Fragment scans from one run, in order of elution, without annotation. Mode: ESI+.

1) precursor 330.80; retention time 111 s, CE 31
120.11:0.067 166.08:1.000

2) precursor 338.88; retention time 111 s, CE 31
120.15:0.059 166.09:1.000 167.09:0.256 173.16:0.234 174.17:0.339 320.15:0.034 321.19:0.036

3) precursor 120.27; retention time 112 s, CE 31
72.17:0.039 73.43:0.030 74.21:0.122 79.20:0.021 93.17:0.646 94.17:0.094 102.18:0.150 103.11:0.314 104.12:0.039 120.08:1.000

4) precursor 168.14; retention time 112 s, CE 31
120.20:0.215 121.11:1.000 122.09:0.041 150.10:0.044

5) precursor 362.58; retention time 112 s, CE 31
166.16:0.084 194.06:0.051 316.21:0.052 317.07:0.031 325.71:0.032 329.93:0.031 343.55:0.113 344.19:1.000 345.27:0.045

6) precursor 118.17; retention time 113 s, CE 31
72.11:1.000

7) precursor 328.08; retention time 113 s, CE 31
310.16:1.000

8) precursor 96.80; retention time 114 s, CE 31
55.13:0.228 67.20:0.107 69.07:0.855 79.12:1.000 97.02:0.045

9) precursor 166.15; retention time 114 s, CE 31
120.09:1.000 149.11:0.043

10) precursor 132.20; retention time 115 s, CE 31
86.14:1.000

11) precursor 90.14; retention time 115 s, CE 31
61.83:0.849 72.03:1.000 73.25:0.031 90.09:0.033

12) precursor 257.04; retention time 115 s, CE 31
123.11:0.115 143.23:0.048 164.78:0.049 173.29:0.039 193.30:0.565 202.21:0.031 210.33:0.083 223.64:1.000 224.28:0.055 238.28:0.274 239.07:0.063 240.05:0.040

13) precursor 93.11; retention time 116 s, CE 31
57.17:0.143 75.13:1.000

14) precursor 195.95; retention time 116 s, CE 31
70.15:0.035 89.07:0.125 121.09:0.966 133.11:0.124 140.16:0.053 151.16:0.048 164.04:1.000 168.06:0.841 169.14:0.061 177.07:0.101 178.06:0.049 181.04:0.123 196.10:0.036

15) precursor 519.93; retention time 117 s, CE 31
196.09:1.000 357.98:0.274

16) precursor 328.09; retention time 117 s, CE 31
310.16:1.000

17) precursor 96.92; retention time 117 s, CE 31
55.20:0.400 57.18:0.056 67.27:0.115 68.06:0.069 69.16:0.709 79.15:1.000

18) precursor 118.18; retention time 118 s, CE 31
72.15:1.000

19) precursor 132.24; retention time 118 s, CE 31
86.16:1.000

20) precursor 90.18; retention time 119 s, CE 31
60.34:0.035 61.13:0.127 61.95:0.718 72.06:1.000 73.07:0.065

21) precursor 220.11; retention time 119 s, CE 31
90.11:0.384 116.06:0.042 174.17:0.035 184.08:0.257 202.10:1.000

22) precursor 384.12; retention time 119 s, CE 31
252.16:1.000 253.17:0.031

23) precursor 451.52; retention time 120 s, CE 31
155.98:0.111 157.23:0.541 185.09:1.000 186.30:0.117 234.99:0.075 249.22:0.147 271.27:0.125 275.31:0.078 276.91:0.201 280.23:0.150 303.23:0.118 337.89:0.292 348.28:0.073 377.35:0.061 405.49:0.243 430.27:0.091 433.29:0.080 442.30:0.455

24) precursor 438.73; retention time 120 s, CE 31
196.06:0.329 223.01:0.154 258.13:0.171 266.15:0.108 276.15:0.163 337.30:0.110 366.22:0.137 373.24:0.169 376.18:0.162 379.14:0.112 393.51:0.170 406.27:0.264 407.02:0.098 410.01:0.208 420.07:0.506 421.08:1.000 429.05:0.111 430.09:0.152

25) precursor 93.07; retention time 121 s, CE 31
57.00:0.123 75.12:1.000

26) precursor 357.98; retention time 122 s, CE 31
137.07:0.031 196.06:1.000 340.23:0.061

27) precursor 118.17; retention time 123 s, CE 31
72.09:1.000

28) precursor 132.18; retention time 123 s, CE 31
86.14:1.000

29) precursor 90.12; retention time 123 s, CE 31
61.14:0.173 61.94:0.622 72.15:1.000 90.15:0.040

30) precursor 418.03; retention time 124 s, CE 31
400.07:1.000 400.96:0.033 406.83:0.043

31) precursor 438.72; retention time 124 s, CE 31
135.12:0.033 152.19:0.324 223.13:1.000 224.20:0.099 360.84:0.038

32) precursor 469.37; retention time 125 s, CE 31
157.19:0.647 158.18:0.055 185.06:1.000 186.14:0.058 256.10:0.093 257.06:0.041 271.55:0.065 348.06:0.033 418.92:0.058 423.23:0.091 424.07:0.074 448.19:0.131 449.12:0.042 450.09:0.079 451.46:0.311 452.40:0.062 453.73:0.109 454.36:0.085

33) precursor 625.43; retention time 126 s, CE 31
185.15:0.073 391.26:0.105 419.07:0.183 503.49:0.951 504.44:0.137 532.15:0.120 540.09:0.145 540.71:0.126 559.20:0.123 563.82:1.000 564.53:0.262 572.03:0.264 579.76:0.134 601.27:0.099 602.15:0.093 607.57:0.391 610.10:0.087 613.46:0.109

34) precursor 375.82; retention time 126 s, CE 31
136.19:0.087 156.13:0.109 157.16:1.000 185.06:0.661 186.04:0.111 207.16:0.345 234.97:0.410 252.75:0.182 271.21:0.198 280.13:0.161 330.70:0.111 331.99:0.084 334.98:0.110 336.45:0.227 340.16:0.148 358.09:0.242 361.27:0.095 364.80:0.183

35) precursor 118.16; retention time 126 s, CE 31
72.12:1.000

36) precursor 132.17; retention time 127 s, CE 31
86.10:1.000

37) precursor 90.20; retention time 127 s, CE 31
61.40:0.203 62.16:0.467 72.06:1.000 90.12:0.037

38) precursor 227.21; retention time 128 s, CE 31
100.14:0.047 209.20:1.000

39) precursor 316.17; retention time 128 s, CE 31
270.13:1.000 271.11:0.117

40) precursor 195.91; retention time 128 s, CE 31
70.11:0.102 137.18:0.067 151.12:0.035 154.14:0.148 164.00:1.000 177.09:0.052 178.11:0.053 179.05:0.100

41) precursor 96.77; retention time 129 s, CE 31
55.12:0.281 68.09:0.067 69.13:0.573 79.05:1.000 97.13:0.095

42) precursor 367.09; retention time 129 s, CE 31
229.11:0.119 271.16:0.038 331.15:0.124 349.12:1.000

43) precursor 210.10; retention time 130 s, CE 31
191.09:0.252 192.14:1.000 193.11:0.402

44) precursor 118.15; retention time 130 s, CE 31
72.10:1.000

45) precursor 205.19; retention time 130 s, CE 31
188.09:1.000

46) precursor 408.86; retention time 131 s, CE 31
188.15:0.323 205.07:1.000

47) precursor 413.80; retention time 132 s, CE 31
188.08:0.281 190.23:0.041 191.14:0.129 192.16:0.093 205.04:1.000 206.15:0.032 209.09:0.912 210.14:0.093 395.17:0.040 396.27:0.057

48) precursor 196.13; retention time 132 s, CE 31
137.06:0.460 154.05:1.000 155.09:0.031 179.16:0.064

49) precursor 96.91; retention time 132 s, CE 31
79.05:1.000

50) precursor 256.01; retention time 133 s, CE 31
239.12:1.000

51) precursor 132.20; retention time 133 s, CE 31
86.24:1.000

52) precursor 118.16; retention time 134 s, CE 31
72.13:1.000

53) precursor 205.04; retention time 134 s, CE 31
188.07:1.000

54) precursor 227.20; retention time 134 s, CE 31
100.14:0.059 209.17:1.000 210.26:0.030

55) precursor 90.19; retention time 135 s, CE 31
61.25:0.252 62.11:0.468 72.06:1.000 73.09:0.037

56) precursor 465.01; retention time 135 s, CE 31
161.16:0.047 189.09:0.096 395.36:0.060 396.04:0.034 409.36:0.045 438.02:0.044 444.20:1.000 446.40:0.080 447.26:0.046 452.90:0.299

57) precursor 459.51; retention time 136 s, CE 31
156.05:0.531 157.11:0.066 341.25:0.063 358.35:0.057 368.02:0.395 377.08:0.128 393.53:0.057 395.38:0.046 412.34:0.163 413.25:0.043 427.13:0.197 440.02:0.062 441.21:0.036 443.15:0.402 445.81:0.320 446.44:0.204 450.52:1.000 459.74:0.054

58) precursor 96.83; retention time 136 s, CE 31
55.15:0.478 67.33:0.108 68.15:0.031 69.16:0.774 79.14:1.000 97.14:0.058

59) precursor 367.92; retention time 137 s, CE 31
236.09:0.065 269.02:0.084 303.85:0.099 350.04:0.128 353.42:1.000 354.35:0.037

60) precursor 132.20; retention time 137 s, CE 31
86.11:1.000

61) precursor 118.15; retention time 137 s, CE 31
72.11:1.000

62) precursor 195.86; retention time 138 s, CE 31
151.07:0.033 154.15:0.047 163.96:1.000 177.11:0.053 178.08:0.047

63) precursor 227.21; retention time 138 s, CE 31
100.13:0.063 209.15:1.000

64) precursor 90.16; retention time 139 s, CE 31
60.51:0.043 61.42:0.255 62.11:0.415 72.14:1.000 90.08:0.045

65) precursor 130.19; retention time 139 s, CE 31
57.13:0.147 74.10:1.000 75.22:0.031 130.19:0.354

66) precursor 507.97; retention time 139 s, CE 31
225.13:0.052 288.16:0.048 317.24:0.058 337.76:0.034 401.97:0.062 415.34:0.123 431.23:0.035 446.41:0.116 450.83:0.151 464.76:0.448 466.00:0.089 484.38:0.099 485.14:0.065 489.87:0.172 495.82:1.000

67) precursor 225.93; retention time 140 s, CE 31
105.04:0.238 147.05:0.170 165.08:0.149 166.14:0.206 169.29:0.127 179.01:0.093 180.10:0.137 181.09:0.155 182.09:0.214 183.08:0.187 193.02:0.094 194.06:0.248 197.14:0.360 198.11:0.070 207.19:0.379 208.07:0.422 209.04:1.000 210.05:0.109

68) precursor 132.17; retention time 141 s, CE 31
86.15:1.000

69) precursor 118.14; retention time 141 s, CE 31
72.12:1.000

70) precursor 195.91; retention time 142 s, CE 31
153.09:0.038 163.93:1.000 177.06:0.044 178.06:0.043

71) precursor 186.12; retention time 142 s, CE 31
85.18:0.083 110.08:0.689 123.19:0.183 126.08:0.130 127.07:0.074 138.05:0.066 139.10:0.171 140.15:0.127 141.14:0.080 143.02:0.106 149.17:0.102 151.15:0.075 157.24:0.290 158.15:0.071 167.07:1.000 168.28:0.436 169.07:0.729 170.08:0.287

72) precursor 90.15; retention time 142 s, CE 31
60.37:0.051 61.39:0.294 62.15:0.510 72.11:1.000

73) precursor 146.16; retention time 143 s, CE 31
85.14:1.000 86.14:0.149 99.09:0.115 100.14:0.055 103.13:0.069 118.10:0.037 127.08:0.832 128.07:0.180 129.06:0.060

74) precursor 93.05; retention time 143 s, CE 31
57.17:0.107 73.98:0.051 75.14:1.000 77.15:0.052

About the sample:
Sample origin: Rattus norvegicus
MS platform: Thermo Q Exactive Orbitrap
Material: brain tissue
Method: positive mode, reversed phase C18-PFP
Sample: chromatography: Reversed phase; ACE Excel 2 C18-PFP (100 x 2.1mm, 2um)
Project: Cocaine administration and withdrawal
Repository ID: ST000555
